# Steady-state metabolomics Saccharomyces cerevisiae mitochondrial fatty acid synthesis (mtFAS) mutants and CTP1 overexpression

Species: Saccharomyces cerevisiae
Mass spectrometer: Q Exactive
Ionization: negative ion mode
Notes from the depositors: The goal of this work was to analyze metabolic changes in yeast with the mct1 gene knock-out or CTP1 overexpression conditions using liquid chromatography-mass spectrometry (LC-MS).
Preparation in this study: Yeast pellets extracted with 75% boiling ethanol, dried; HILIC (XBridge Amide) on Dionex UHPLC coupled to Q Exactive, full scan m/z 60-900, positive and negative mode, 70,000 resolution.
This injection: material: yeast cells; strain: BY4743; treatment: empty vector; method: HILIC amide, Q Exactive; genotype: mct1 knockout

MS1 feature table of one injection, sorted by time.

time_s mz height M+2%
585 486.209 8.7e6 7
585 178.057 2.8e6 -
586 581.166 6.1e6 -
586 388.145 3.6e6 -
586 597.194 1.2e7 -
586 311.038 1.2e7 -
586 158.046 4.9e6 10
586 341.099 3.8e6 -
586 344.099 3.7e6 -
586 399.021 2.9e6 -
586 88.043 8.9e6 -
587 299.096 5.6e6 -
587 398.018 1.2e7 -
587 116.036 3.7e6 -
587 598.197 3.9e6 -
587 106.041 4.4e6 -
588 358.114 4.1e6 -
588 362.093 3.7e6 -
589 89.025 1.8e7 -
589 134.061 7.4e6 -
589 160.062 5.4e6 -
589 336.067 1.7e7 3
589 89.044 4.2e6 -
589 335.073 7.6e6 -
590 89.025 1.8e7 -
590 118.052 7.0e6 -
590 106.041 4.4e6 -
592 106.041 3.9e6 -
592 129.020 1.1e7 -
593 85.030 9.0e6 -
593 88.043 4.9e6 -
594 147.030 1.1e7 -
595 119.035 6.3e6 -
595 89.025 1.8e7 -
596 417.151 1.9e7 -
597 106.041 2.7e6 -
598 89.025 1.5e7 -
598 85.030 7.4e6 -
599 118.055 4.7e6 -
600 89.025 1.5e7 -
601 106.041 4.2e6 -
601 72.009 1.4e7 -
601 275.088 3.2e6 -
603 414.082 3.1e6 -
603 72.009 1.6e7 -
603 293.029 8.7e6 -
603 106.041 4.6e6 -
604 307.123 3.8e6 -
604 89.025 1.5e7 -
604 115.921 3.8e6 -
604 460.167 3.6e6 -
604 72.009 1.6e7 -
604 275.065 3.0e6 -
605 412.087 8.0e6 -
605 295.024 3.3e6 -
605 259.091 7.3e6 -
606 298.114 3.8e6 -
606 404.105 4.4e6 -
607 72.009 1.5e7 -
608 101.025 1.6e7 -
608 89.025 1.4e7 -
608 262.093 2.9e6 -
609 232.083 5.1e6 -
609 106.041 3.2e6 -
610 117.020 5.3e6 -
611 106.041 5.1e6 -
612 89.025 1.4e7 -
612 106.041 3.7e6 -
613 118.054 3.7e6 -
614 74.025 1.6e7 -
614 117.020 4.7e6 -
614 89.025 1.4e7 -
614 261.073 5.2e6 -
614 106.041 4.4e6 -
615 85.030 6.6e6 -
616 89.025 1.3e7 -
617 85.030 6.0e6 -
618 287.054 1.4e7 -
618 89.025 1.2e7 -
618 85.030 5.9e6 -
619 119.035 4.3e6 -
622 85.030 6.0e6 -
622 89.025 1.3e7 -
623 85.030 5.9e6 -
624 106.041 5.0e6 -
626 242.080 6.8e6 -
627 89.025 1.1e7 -
628 134.895 6.0e6 -
628 131.035 2.9e6 -
628 117.020 3.9e6 -
629 74.027 3.2e6 -
629 89.025 1.1e7 -
629 377.086 3.1e6 -
630 106.041 2.8e6 -
630 292.104 2.9e6 -
631 89.025 1.2e7 -
632 71.014 1.1e7 -
632 119.035 4.3e6 -
633 89.025 1.3e7 -
634 71.014 1.3e7 -
